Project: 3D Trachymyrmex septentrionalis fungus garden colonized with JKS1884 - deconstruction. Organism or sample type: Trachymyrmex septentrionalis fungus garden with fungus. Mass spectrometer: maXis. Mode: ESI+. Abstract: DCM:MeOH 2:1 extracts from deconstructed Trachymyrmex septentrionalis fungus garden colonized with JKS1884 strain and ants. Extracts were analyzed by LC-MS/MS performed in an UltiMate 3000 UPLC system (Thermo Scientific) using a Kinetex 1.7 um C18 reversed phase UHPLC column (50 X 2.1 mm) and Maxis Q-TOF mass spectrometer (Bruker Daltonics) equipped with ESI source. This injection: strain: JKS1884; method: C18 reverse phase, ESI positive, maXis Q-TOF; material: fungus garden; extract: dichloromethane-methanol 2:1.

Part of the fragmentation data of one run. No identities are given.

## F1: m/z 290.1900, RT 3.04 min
Ion m/z	Abund
102.093	156
119.083	46
123.117	177
145.050	230
162.079	50
185.093	39
202.108	1000
203.112	131
215.018	53
227.142	45
228.122	100
245.154	81
265.066	37
284.178	48

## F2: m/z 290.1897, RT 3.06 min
Ion m/z	Abund
102.093	92
123.116	205
124.124	72
143.095	51
145.051	401
146.056	51
162.077	39
184.138	38
184.176	34
202.107	1000
203.110	145
216.121	47
245.148	78
284.188	37

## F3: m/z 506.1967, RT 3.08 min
Ion m/z	Abund
113.061	1000
216.123	92
270.013	141
322.053	111
352.064	107
354.076	87
376.069	87
395.105	126
405.216	90
422.125	94
432.146	91
462.119	123
487.260	90
501.139	101

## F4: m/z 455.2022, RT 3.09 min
Ion m/z	Abund
105.072	39
119.035	71
120.081	52
130.066	60
132.083	634
133.083	75
178.087	1000
179.091	104
200.138	55
250.108	46
278.105	193
291.173	57
296.113	990
297.115	82

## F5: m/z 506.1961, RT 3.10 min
Ion m/z	Abund
113.062	1000
236.043	60
267.038	77
320.129	58
324.062	64
338.053	76
340.072	98
363.097	59
366.108	88
367.068	68
422.111	63
448.094	77
460.095	71
471.136	59

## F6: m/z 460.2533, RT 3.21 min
Ion m/z	Abund
100.115	64
102.094	1000
123.118	178
145.049	98
159.068	198
184.165	94
185.097	65
200.169	68
201.122	94
213.123	72
217.121	75
318.091	99
428.142	69
460.255	267

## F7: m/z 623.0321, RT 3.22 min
Ion m/z	Abund
289.944	70
331.954	123
351.960	93
393.971	220
413.976	130
415.972	158
455.987	217
457.983	64
475.993	238
477.989	407
540.006	1000
541.007	118
558.017	359
623.032	960

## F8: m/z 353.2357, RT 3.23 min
Ion m/z	Abund
114.130	472
115.138	51
136.077	132
158.119	501
159.124	91
175.119	49
192.066	1000
193.070	97
220.063	74
249.161	96
281.084	47
284.200	54
336.180	66
351.187	53

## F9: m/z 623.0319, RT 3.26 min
Ion m/z	Abund
289.943	73
331.953	129
351.960	94
393.970	256
413.976	164
415.972	150
455.987	207
457.981	74
475.993	232
477.988	395
540.006	1000
541.008	120
558.016	338
623.032	913

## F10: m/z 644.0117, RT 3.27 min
Ion m/z	Abund
185.099	439
280.130	124
311.186	107
321.086	102
321.128	191
373.137	100
540.283	296
597.300	337
598.306	219
599.337	95
602.025	405
641.321	1000
642.334	415
644.011	345

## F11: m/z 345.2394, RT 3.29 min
Ion m/z	Abund
114.130	1000
115.136	51
120.081	281
128.148	47
166.045	48
175.119	249
184.102	48
223.111	53
233.162	206
234.172	73
240.154	46
261.160	85
271.177	112
288.200	117

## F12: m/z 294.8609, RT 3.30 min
Ion m/z	Abund
102.093	170
123.116	281
143.096	73
145.049	285
159.066	80
165.019	68
184.134	59
202.108	1000
203.112	93
216.124	400
217.127	87
236.092	55
245.149	185
293.170	55

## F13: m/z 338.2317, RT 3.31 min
Ion m/z	Abund
100.114	1000
101.118	71
114.093	93
120.082	444
142.086	109
175.119	576
178.050	86
185.104	283
233.164	510
234.111	372
234.166	101
261.156	197
271.172	128
288.201	277

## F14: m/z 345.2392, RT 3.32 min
Ion m/z	Abund
100.114	26
114.130	1000
115.133	77
120.083	172
175.119	229
185.104	138
219.149	25
233.165	245
234.169	43
239.148	24
261.160	101
271.176	64
288.201	98
289.198	27

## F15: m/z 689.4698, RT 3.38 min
Ion m/z	Abund
114.129	685
115.132	45
175.120	149
185.105	106
261.195	115
271.175	42
288.201	72
289.193	216
293.125	170
402.276	444
403.279	79
515.360	224
516.362	73
689.473	1000

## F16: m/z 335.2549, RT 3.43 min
Ion m/z	Abund
100.114	342
101.117	56
114.129	1000
115.133	91
128.107	35
156.102	43
175.119	190
185.103	142
199.179	200
227.176	61
253.162	45
277.177	40
285.193	55
302.220	94

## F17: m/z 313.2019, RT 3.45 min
Ion m/z	Abund
100.114	657
146.118	1000
147.120	106
172.040	75
178.155	102
185.073	86
188.145	80
200.145	151
213.064	96
228.141	105
244.096	71
254.120	128
291.113	140
309.124	317

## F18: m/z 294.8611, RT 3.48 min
Ion m/z	Abund
99.048	65
102.091	193
123.117	216
143.094	97
145.053	196
159.068	64
202.108	1000
203.114	113
216.122	473
236.053	97
245.146	77
284.181	72
293.124	158
293.171	165

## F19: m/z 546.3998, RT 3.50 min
Ion m/z	Abund
100.115	188
114.130	1000
115.136	167
175.124	97
192.102	438
213.124	504
214.129	142
233.164	148
285.204	216
289.193	117
293.128	155
388.267	194
402.272	183
544.251	104

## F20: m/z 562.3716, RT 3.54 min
Ion m/z	Abund
100.114	125
114.130	89
120.083	50
175.120	56
178.050	196
179.052	50
192.066	78
233.163	108
234.112	1000
235.116	190
236.117	50
280.119	145
281.120	55
562.369	147

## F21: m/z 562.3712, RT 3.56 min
Ion m/z	Abund
100.114	196
114.130	216
175.120	164
178.044	129
179.056	112
185.100	163
233.167	106
234.112	1000
235.110	281
268.094	357
280.118	176
295.198	104
388.259	97
562.369	210

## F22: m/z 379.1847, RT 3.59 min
Ion m/z	Abund
123.116	18
166.051	147
178.050	260
179.053	36
192.063	21
202.110	27
204.066	23
220.097	1000
221.099	143
222.078	23
234.112	706
235.117	92
248.093	25
377.190	45

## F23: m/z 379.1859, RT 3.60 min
Ion m/z	Abund
147.080	19
157.099	18
166.050	117
178.050	102
179.055	21
202.110	35
220.063	63
220.097	1000
221.101	112
222.075	46
232.062	35
234.112	232
235.118	31
377.190	24

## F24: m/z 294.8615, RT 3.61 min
Ion m/z	Abund
102.093	381
123.117	410
145.051	392
159.062	109
173.097	78
202.107	1000
203.113	132
216.123	398
217.095	74
217.129	124
227.137	89
245.145	124
284.186	78
293.171	147

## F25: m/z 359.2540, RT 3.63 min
Ion m/z	Abund
100.114	372
101.118	44
114.130	122
120.082	180
128.107	46
128.144	1000
129.149	74
175.120	259
185.103	144
233.166	228
247.181	41
261.160	71
285.191	48
302.218	107

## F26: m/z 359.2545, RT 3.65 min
Ion m/z	Abund
100.114	340
114.129	170
120.082	192
128.110	37
128.144	1000
129.148	81
175.120	226
185.104	132
233.165	194
234.166	31
247.179	34
261.159	51
285.193	46
302.218	114

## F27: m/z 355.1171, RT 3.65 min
Ion m/z	Abund
100.113	239
114.129	541
115.130	140
120.082	226
207.081	122
233.165	115
239.071	1000
240.073	185
249.089	195
266.055	169
267.101	111
281.081	675
282.085	160
308.103	115

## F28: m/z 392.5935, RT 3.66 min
Ion m/z	Abund
126.027	254
147.081	80
149.025	101
180.102	93
185.099	1000
192.072	84
196.054	76
202.109	104
245.124	74
258.054	86
277.157	370
278.157	147
300.064	77
329.144	70

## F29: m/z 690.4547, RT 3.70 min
Ion m/z	Abund
114.130	1000
115.132	87
227.179	135
261.194	157
289.191	460
290.193	134
357.217	47
374.281	51
402.278	707
403.281	223
515.361	570
516.362	236
517.364	69
690.454	84

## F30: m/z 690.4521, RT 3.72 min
Ion m/z	Abund
114.130	1000
115.135	68
210.148	102
227.182	83
261.196	122
289.188	549
299.168	98
357.213	141
385.264	73
402.273	746
403.278	207
412.261	104
515.357	653
516.356	217

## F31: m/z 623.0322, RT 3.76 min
Ion m/z	Abund
289.943	73
331.953	128
351.960	70
393.971	232
413.977	151
415.972	140
455.988	183
457.984	60
475.994	237
477.989	415
540.006	980
541.008	141
558.017	328
623.030	1000

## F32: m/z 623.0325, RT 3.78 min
Ion m/z	Abund
289.944	60
331.953	125
351.961	106
393.970	211
413.976	151
415.972	146
455.987	194
457.980	62
475.994	245
477.989	427
540.006	1000
541.009	122
558.017	352
623.033	958

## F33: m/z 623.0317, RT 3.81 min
Ion m/z	Abund
289.944	70
331.953	120
351.960	100
393.970	244
413.979	145
415.972	150
455.987	224
457.985	68
475.993	264
477.989	395
540.006	1000
541.008	124
558.017	338
623.032	964

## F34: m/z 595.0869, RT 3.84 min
Ion m/z	Abund
147.046	565
148.047	88
287.055	358
288.063	77
291.082	71
293.106	105
299.110	53
303.118	237
304.123	61
311.112	62
553.082	187
554.080	55
567.096	167
595.089	1000

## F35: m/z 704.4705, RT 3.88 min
Ion m/z	Abund
100.114	120
114.129	1000
224.166	84
241.190	47
261.196	211
286.178	56
289.190	516
290.193	71
303.204	127
402.274	932
403.277	263
529.372	740
530.377	260
704.479	72

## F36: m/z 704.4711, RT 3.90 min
Ion m/z	Abund
100.114	73
114.129	1000
224.164	164
241.192	91
261.197	156
289.190	592
290.194	87
303.201	136
371.232	104
372.230	71
402.275	1000
403.276	191
529.371	631
530.374	257

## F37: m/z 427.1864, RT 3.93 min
Ion m/z	Abund
145.050	47
178.051	434
179.055	31
192.066	193
202.109	123
234.113	1000
235.117	118
238.084	27
245.146	29
264.067	39
266.080	541
267.084	80
268.095	30
285.182	39

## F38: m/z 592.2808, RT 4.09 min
Ion m/z	Abund
100.114	96
114.129	1000
115.133	87
120.083	46
217.069	48
231.009	44
233.161	90
302.215	42
388.258	165
389.264	48
402.262	55
529.373	40
562.371	299
563.371	86

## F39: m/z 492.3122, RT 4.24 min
Ion m/z	Abund
100.114	243
114.129	1000
151.114	81
185.104	96
203.072	91
217.126	87
221.082	482
233.159	87
245.119	137
289.189	80
319.091	86
355.102	187
388.267	101
455.250	82

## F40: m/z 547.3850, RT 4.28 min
Ion m/z	Abund
114.129	1000
115.133	105
128.145	216
129.148	20
146.116	31
261.196	53
262.198	16
289.192	163
290.191	23
303.199	14
402.274	83
403.280	33
420.284	33
547.381	28

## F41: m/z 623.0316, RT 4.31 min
Ion m/z	Abund
289.942	74
331.952	130
351.959	107
393.970	218
413.976	156
415.972	141
455.986	211
457.983	57
475.992	239
477.989	404
540.005	1000
541.009	121
558.017	349
623.032	929

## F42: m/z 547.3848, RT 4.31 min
Ion m/z	Abund
114.129	1000
115.132	50
128.143	34
146.117	22
259.204	11
261.196	75
262.195	13
289.190	180
290.194	37
374.285	11
402.275	123
403.278	34
420.282	28
547.388	22

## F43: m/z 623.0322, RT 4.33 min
Ion m/z	Abund
289.943	53
331.955	100
351.959	78
393.971	188
413.975	133
415.972	144
455.987	200
457.984	50
475.993	243
477.989	407
540.005	958
541.008	115
558.015	328
623.031	1000

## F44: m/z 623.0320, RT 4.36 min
Ion m/z	Abund
289.942	58
331.954	110
351.959	73
393.971	190
413.978	115
415.971	126
455.987	169
457.983	57
475.992	188
477.988	344
540.006	912
541.009	113
558.017	303
623.032	1000

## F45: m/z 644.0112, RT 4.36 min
Ion m/z	Abund
186.120	95
214.117	83
301.152	78
302.148	130
314.139	129
353.189	74
353.231	1000
354.225	87
375.209	105
387.208	105
389.188	87
602.017	126
622.032	100
644.018	168

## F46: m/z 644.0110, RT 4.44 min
Ion m/z	Abund
114.130	1000
186.123	65
261.194	144
262.200	111
289.188	592
290.193	80
357.217	94
384.204	64
402.273	769
403.277	162
515.359	385
516.365	65
602.022	219
644.012	153

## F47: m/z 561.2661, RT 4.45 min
Ion m/z	Abund
128.144	1000
158.114	144
178.051	158
183.157	137
199.109	139
203.069	552
214.117	149
217.122	149
221.082	590
234.112	691
235.120	140
245.117	255
263.126	172
416.290	170

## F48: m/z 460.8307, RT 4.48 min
Ion m/z	Abund
183.149	293
184.149	67
185.165	470
201.162	88
211.144	1000
213.158	203
214.164	72
215.177	848
216.180	75
298.209	100
324.231	499
325.230	82
337.151	85
409.278	169

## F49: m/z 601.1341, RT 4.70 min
Ion m/z	Abund
229.050	70
258.050	386
259.059	66
277.141	55
300.064	538
301.071	60
302.082	268
303.079	65
515.096	141
557.109	541
558.109	240
559.123	81
583.120	78
601.133	1000

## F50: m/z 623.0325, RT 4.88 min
Ion m/z	Abund
289.943	74
331.953	108
351.960	91
393.970	215
413.977	156
415.970	149
455.987	213
457.983	67
475.992	210
477.988	384
540.006	1000
541.011	116
558.016	330
623.031	952

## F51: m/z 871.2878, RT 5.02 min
Ion m/z	Abund
143.107	46
193.095	64
199.125	46
201.128	59
212.178	52
249.143	51
250.143	85
257.115	49
263.010	46
337.152	1000
338.156	214
377.246	54
384.153	238
447.133	122

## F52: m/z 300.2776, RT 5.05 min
Ion m/z	Abund
102.096	88
123.120	187
140.145	1000
141.150	83
168.101	80
182.059	88
188.095	79
199.147	87
202.107	89
209.153	220
255.178	86
261.180	84
275.197	131
298.286	103

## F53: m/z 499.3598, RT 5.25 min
Ion m/z	Abund
183.152	12
197.126	13
202.111	14
207.137	12
378.342	12
437.356	302
438.359	76
439.356	17
453.353	249
454.362	47
481.348	104
482.340	15
497.330	16
499.356	1000

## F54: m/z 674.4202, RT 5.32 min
Ion m/z	Abund
142.021	57
186.071	76
201.093	196
202.099	41
245.084	1000
246.088	173
247.081	75
261.111	30
270.149	42
271.133	33
365.226	22
369.196	32
437.181	24
438.204	46

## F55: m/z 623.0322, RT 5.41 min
Ion m/z	Abund
289.942	63
331.953	109
351.958	62
393.969	198
413.976	147
415.971	134
455.987	177
457.983	67
475.994	195
477.990	352
540.005	938
541.009	131
558.016	326
623.032	1000

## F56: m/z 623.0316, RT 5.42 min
Ion m/z	Abund
289.943	74
331.953	124
351.959	91
393.971	224
413.976	180
415.972	134
455.988	187
457.984	65
475.993	262
477.989	385
540.005	1000
541.008	132
558.018	346
623.031	958

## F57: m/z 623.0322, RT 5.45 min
Ion m/z	Abund
289.944	54
331.953	97
351.961	63
393.970	192
413.978	130
415.973	133
455.986	174
457.983	56
475.992	195
477.989	368
540.006	1000
541.010	132
558.016	316
623.031	967

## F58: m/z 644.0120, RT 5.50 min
Ion m/z	Abund
135.120	76
137.103	91
164.083	87
221.086	72
225.126	93
241.191	73
282.272	212
300.301	222
318.300	1000
319.304	191
335.221	499
343.159	85
347.161	70
644.017	223

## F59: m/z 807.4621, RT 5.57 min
Ion m/z	Abund
257.113	1000
268.163	89
318.304	92
328.185	113
353.215	91
356.183	546
357.184	106
369.212	128
370.198	370
371.204	84
441.232	345
442.229	93
455.247	206
456.240	82

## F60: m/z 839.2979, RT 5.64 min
Ion m/z	Abund
241.008	67
256.030	19
271.129	57
337.150	242
338.155	40
339.159	14
363.077	32
383.138	24
384.146	36
384.212	28
431.143	1000
432.147	223
433.144	114
469.261	15

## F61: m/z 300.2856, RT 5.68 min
Ion m/z	Abund
140.146	82
173.127	81
200.131	82
211.147	143
227.118	100
252.268	376
253.197	299
261.183	77
264.271	167
265.269	75
282.279	1000
283.181	97
283.283	177
284.285	74

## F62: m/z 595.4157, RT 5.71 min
Ion m/z	Abund
169.135	422
183.154	77
197.129	933
198.130	71
201.159	296
211.146	281
212.150	87
310.211	1000
311.211	163
324.225	175
337.158	70
395.266	335
396.262	80
409.274	74

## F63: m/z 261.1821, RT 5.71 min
Ion m/z	Abund
95.088	159
99.044	122
128.050	147
131.087	128
143.072	164
175.063	1000
188.070	309
201.048	170
201.086	191
213.127	130
219.074	130
229.112	147
261.186	157

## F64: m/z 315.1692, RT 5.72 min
Ion m/z	Abund
107.052	199
113.074	118
125.072	281
150.091	195
153.065	259
160.074	387
161.079	109
188.071	1000
189.075	160
191.117	360
204.092	207
219.115	250
231.073	118
246.099	109

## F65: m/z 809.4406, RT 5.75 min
Ion m/z	Abund
128.073	69
257.113	910
258.116	85
266.150	40
284.160	121
285.165	34
328.185	136
329.190	32
356.180	1000
357.184	166
369.211	147
370.197	84
441.236	378
442.236	131

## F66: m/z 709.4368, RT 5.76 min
Ion m/z	Abund
201.159	320
257.113	1000
258.116	141
284.160	261
310.212	220
324.226	170
356.180	621
369.212	653
370.199	542
371.200	115
395.264	293
409.280	254
441.233	345
455.249	374

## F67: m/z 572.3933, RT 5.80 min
Ion m/z	Abund
128.071	103
132.104	257
183.149	261
197.131	186
201.160	253
211.144	659
225.165	153
253.157	239
256.129	1000
257.129	119
324.228	498
355.198	469
409.279	185
454.270	153

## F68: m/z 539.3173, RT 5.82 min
Ion m/z	Abund
101.074	146
104.109	221
128.071	97
146.983	212
228.138	230
243.095	85
256.129	1000
257.133	130
310.175	64
327.202	70
337.270	120
355.196	225
483.249	666
484.255	93

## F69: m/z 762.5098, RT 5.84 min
Ion m/z	Abund
617.399	7
762.509	1000

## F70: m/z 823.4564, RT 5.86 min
Ion m/z	Abund
142.087	107
257.112	149
266.148	48
271.129	924
272.132	116
284.160	143
314.170	42
342.204	84
356.180	72
369.212	161
370.196	1000
371.199	192
455.248	472
456.252	121

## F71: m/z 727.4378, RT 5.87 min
Ion m/z	Abund
201.160	557
257.113	252
271.128	866
356.179	120
369.211	147
370.196	1000
371.201	236
384.210	259
455.250	831
456.252	208
469.265	240
617.396	149
631.415	553
632.417	241

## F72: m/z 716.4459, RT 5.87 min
Ion m/z	Abund
201.160	339
257.112	521
271.128	789
284.160	261
324.227	313
369.212	762
370.197	1000
371.200	207
384.212	269
395.263	221
409.279	524
455.249	749
456.252	182
469.265	245

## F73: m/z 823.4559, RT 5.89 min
Ion m/z	Abund
128.072	66
257.113	911
258.116	94
270.145	172
271.130	268
284.158	142
342.202	133
369.212	323
370.196	1000
371.199	224
384.211	69
454.264	62
455.248	594
456.254	146

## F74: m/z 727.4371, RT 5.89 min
Ion m/z	Abund
201.159	339
215.175	291
257.113	1000
271.128	160
356.181	642
369.212	288
370.197	905
441.234	584
442.237	165
455.249	773
456.253	204
631.416	532
632.417	169
645.429	395

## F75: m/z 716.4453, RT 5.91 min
Ion m/z	Abund
201.160	234
257.113	948
284.159	231
324.227	355
342.201	159
356.181	127
369.212	600
370.197	1000
371.200	195
409.280	591
410.283	152
455.249	853
456.253	207
692.433	151

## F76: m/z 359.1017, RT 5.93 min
Ion m/z	Abund
102.093	89
107.085	65
150.098	65
184.084	78
202.109	153
220.994	178
228.115	78
251.017	61
282.263	68
293.026	62
331.127	69
342.300	97
357.253	80
359.103	1000

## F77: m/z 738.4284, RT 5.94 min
Ion m/z	Abund
201.160	175
215.174	160
271.129	163
340.259	192
368.252	617
369.209	185
370.200	189
453.305	679
454.267	194
510.332	446
735.420	411
735.918	505
736.421	218
738.427	1000

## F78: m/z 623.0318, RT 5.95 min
Ion m/z	Abund
183.150	124
211.144	322
324.227	414
393.970	204
409.280	165
413.977	121
415.970	124
455.988	189
475.995	203
477.989	340
540.007	974
541.010	122
558.017	343
623.033	1000

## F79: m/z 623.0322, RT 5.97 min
Ion m/z	Abund
211.144	190
324.227	228
331.953	112
393.970	200
409.282	85
413.978	133
415.973	109
455.988	170
475.994	221
477.988	361
540.006	903
541.009	109
558.018	302
623.031	1000

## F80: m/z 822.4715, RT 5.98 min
Ion m/z	Abund
128.072	245
142.089	143
256.130	1000
257.118	442
270.148	214
271.130	440
284.162	129
341.213	129
369.211	873
370.199	584
384.210	312
454.264	619
455.251	322
469.269	205

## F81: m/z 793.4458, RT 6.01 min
Ion m/z	Abund
128.070	71
256.128	45
257.113	1000
258.118	89
268.165	174
271.128	37
319.224	47
328.187	120
353.219	134
356.180	865
357.185	154
370.198	49
441.234	422
442.240	106

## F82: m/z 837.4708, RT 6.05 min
Ion m/z	Abund
142.087	92
257.113	76
266.149	35
271.129	1000
272.131	135
284.160	138
356.218	125
369.213	149
370.201	73
384.212	844
385.216	159
455.250	38
469.265	556
470.269	133

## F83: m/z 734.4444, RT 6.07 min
Ion m/z	Abund
215.175	389
257.113	685
270.144	91
271.130	114
342.202	140
369.213	165
370.197	917
371.199	197
384.213	116
455.248	1000
456.252	251
469.265	111
645.429	567
646.432	235

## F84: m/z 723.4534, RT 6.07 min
Ion m/z	Abund
215.175	247
257.113	855
258.115	113
284.160	213
324.227	365
342.203	163
369.212	593
370.197	1000
371.200	199
409.280	599
410.283	160
455.249	839
456.251	207
692.433	170

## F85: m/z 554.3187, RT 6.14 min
Ion m/z	Abund
100.077	26
102.057	144
128.071	158
185.165	24
215.137	54
242.286	49
243.135	44
257.113	1000
258.118	133
270.145	33
342.203	101
370.195	264
371.202	51
469.266	40

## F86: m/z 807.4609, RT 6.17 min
Ion m/z	Abund
102.056	35
128.072	86
169.097	62
257.113	1000
258.116	114
268.165	181
270.145	33
342.201	162
343.204	32
353.218	135
370.196	853
371.199	172
455.249	495
456.253	112

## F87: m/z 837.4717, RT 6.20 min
Ion m/z	Abund
142.087	105
257.114	38
266.150	40
271.128	1000
272.132	138
284.161	131
328.186	37
356.217	131
369.213	151
370.202	50
384.212	929
385.215	187
469.265	581
470.268	150

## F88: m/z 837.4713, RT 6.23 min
Ion m/z	Abund
102.057	60
142.087	96
257.113	102
266.148	52
271.128	1000
272.131	133
284.159	119
356.219	83
369.212	125
370.198	101
384.212	838
385.215	148
469.266	449
470.269	107

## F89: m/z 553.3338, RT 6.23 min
Ion m/z	Abund
100.077	20
101.073	148
128.071	139
197.128	21
214.155	39
228.136	43
242.153	43
256.129	1000
257.133	121
271.128	52
341.217	55
369.213	218
370.211	56
468.282	39

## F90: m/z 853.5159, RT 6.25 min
Ion m/z	Abund
256.129	232
296.197	246
355.197	508
381.248	407
440.250	880
441.253	203
442.264	172
509.309	208
612.407	1000
613.411	373
653.363	629
654.364	163
724.399	220
809.451	351

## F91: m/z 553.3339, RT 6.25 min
Ion m/z	Abund
101.073	116
128.073	173
145.096	23
214.156	68
228.136	68
242.149	48
256.129	1000
256.297	48
257.130	128
341.216	25
369.215	180
370.191	26
370.216	54
468.280	48
